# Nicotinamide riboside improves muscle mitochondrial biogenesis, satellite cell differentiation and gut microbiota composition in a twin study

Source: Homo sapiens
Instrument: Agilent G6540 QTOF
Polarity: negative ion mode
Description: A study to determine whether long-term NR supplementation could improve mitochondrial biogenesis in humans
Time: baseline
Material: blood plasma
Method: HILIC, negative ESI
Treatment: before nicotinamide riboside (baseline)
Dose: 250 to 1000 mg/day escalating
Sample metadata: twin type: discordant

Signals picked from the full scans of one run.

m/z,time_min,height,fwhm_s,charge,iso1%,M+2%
434.994,4.46,8.8e2,14,-,-,-
710.996,4.46,8.4e2,6,-,-,-
320.992,4.47,9.5e2,10,-,-,-
929.004,4.47,8.9e2,10,-,-,-
655.004,4.47,8.2e2,8,-,-,-
280.986,4.48,9.8e2,11,-,-,-
619.008,4.48,8.9e2,9,-,-,-
352.996,4.48,8.7e2,12,-,-,-
518.986,4.48,8.1e2,6,-,-,-
544.988,4.48,7.8e2,13,-,-,-
510.999,4.48,7.8e2,7,-,-,-
398.989,4.48,7.6e2,3,-,-,-
430.998,4.49,1.1e3,5,-,-,-
667.001,4.49,9.1e2,9,-,-,-
819.007,4.49,8.7e2,15,-,-,-
438.996,4.49,8.7e2,15,-,-,-
262.995,4.49,8.6e2,4,-,-,-
406.993,4.49,8.6e2,9,-,-,-
370.998,4.49,8.2e2,3,-,-,-
649.002,4.49,8.0e2,24,-,-,-
396.995,4.49,7.9e2,9,-,-,-
480.997,4.50,9.9e2,7,-,-,-
536.998,4.50,9.5e2,9,-,-,-
566.998,4.50,9.0e2,7,-,-,-
911.000,4.50,8.0e2,7,-,-,-
506.994,4.51,1.2e3,13,-,-,-
462.999,4.51,1.0e3,5,-,-,-
694.993,4.51,9.5e2,3,-,-,-
332.998,4.51,9.1e2,6,-,-,-
568.998,4.51,8.3e2,19,-,-,-
412.999,4.51,8.1e2,6,-,-,-
538.997,4.51,8.1e2,4,-,-,-
588.999,4.51,8.0e2,10,-,-,-
474.998,4.52,1.1e3,19,-,-,-
252.992,4.52,9.5e2,11,-,-,-
583.000,4.52,9.4e2,27,-,-,-
350.995,4.52,8.7e2,5,-,-,-
456.995,4.52,8.3e2,4,-,-,-
280.990,4.52,8.0e2,6,-,-,-
465.001,4.52,8.0e2,9,-,-,-
570.995,4.52,7.9e2,16,-,-,-
314.990,4.53,8.6e2,5,-,-,-
500.989,4.53,8.5e2,6,-,-,-
520.994,4.53,8.3e2,5,-,-,-
516.995,4.53,8.1e2,5,-,-,-
192.991,4.53,7.7e2,12,-,-,-
709.006,4.53,7.7e2,11,-,-,-
250.991,4.54,8.9e2,14,-,-,-
368.995,4.54,8.8e2,9,-,-,-
356.993,4.54,8.7e2,9,-,-,-
382.991,4.54,8.2e2,4,-,-,-
562.993,4.54,8.1e2,5,-,-,-
450.998,4.55,1.0e3,5,-,-,-
440.992,4.55,9.9e2,7,-,-,-
432.999,4.55,8.3e2,6,-,-,-
348.992,4.55,8.3e2,4,-,-,-
514.992,4.55,8.0e2,4,-,-,-
218.991,4.55,7.9e2,8,-,-,-
318.985,4.56,9.7e2,4,-,-,-
1472.733,4.66,9.5e2,5,-,-,-
1404.746,4.67,1.1e3,6,-,-,-
758.868,4.67,1.0e3,7,-,-,-
1336.758,4.67,9.7e2,9,-,-,-
1540.717,4.67,9.1e2,7,-,-,-
962.826,4.67,9.1e2,10,-,-,-
1030.820,4.68,1.0e3,5,-,-,-
1166.791,4.68,9.1e2,11,1,40,-
403.000,4.68,7.8e2,6,-,-,-
532.993,4.68,7.7e2,6,-,-,-
1098.803,4.69,1.1e3,9,-,-,-
894.842,4.69,1.1e3,11,-,-,-
826.854,4.70,8.7e2,8,-,-,-
350.991,4.72,9.2e2,9,-,-,-
300.994,4.73,9.5e2,7,-,-,-
276.991,4.73,7.7e2,5,-,-,-
513.000,4.73,7.7e2,2,-,-,-
438.993,4.75,1.0e3,15,-,-,-
502.995,4.75,1.0e3,20,-,-,-
440.992,4.75,8.8e2,5,-,-,-
714.998,4.75,7.9e2,10,-,-,-
318.986,4.76,8.6e2,5,-,-,-
612.988,4.76,7.6e2,6,-,-,-
390.998,4.77,8.6e2,10,-,-,-
244.988,4.78,1.0e3,11,-,-,-
382.996,4.78,8.1e2,9,-,-,-
639.006,4.78,7.6e2,11,-,-,-
496.997,4.79,9.8e2,19,-,-,-
428.998,4.79,9.7e2,12,-,-,-
336.987,4.79,8.3e2,6,-,-,-
519.001,4.79,7.9e2,12,-,-,-
571.000,4.80,7.8e2,10,-,-,-
344.982,4.81,1.1e3,10,-,-,-
426.987,4.81,8.8e2,9,-,-,-
418.993,4.81,8.7e2,17,-,-,-
368.990,4.82,1.0e3,9,-,-,-
356.996,4.82,9.0e2,15,-,-,-
364.989,4.82,8.5e2,5,-,-,-
424.995,4.82,8.3e2,16,-,-,-
522.995,4.83,9.3e2,8,-,-,-
370.996,4.83,8.7e2,12,-,-,-
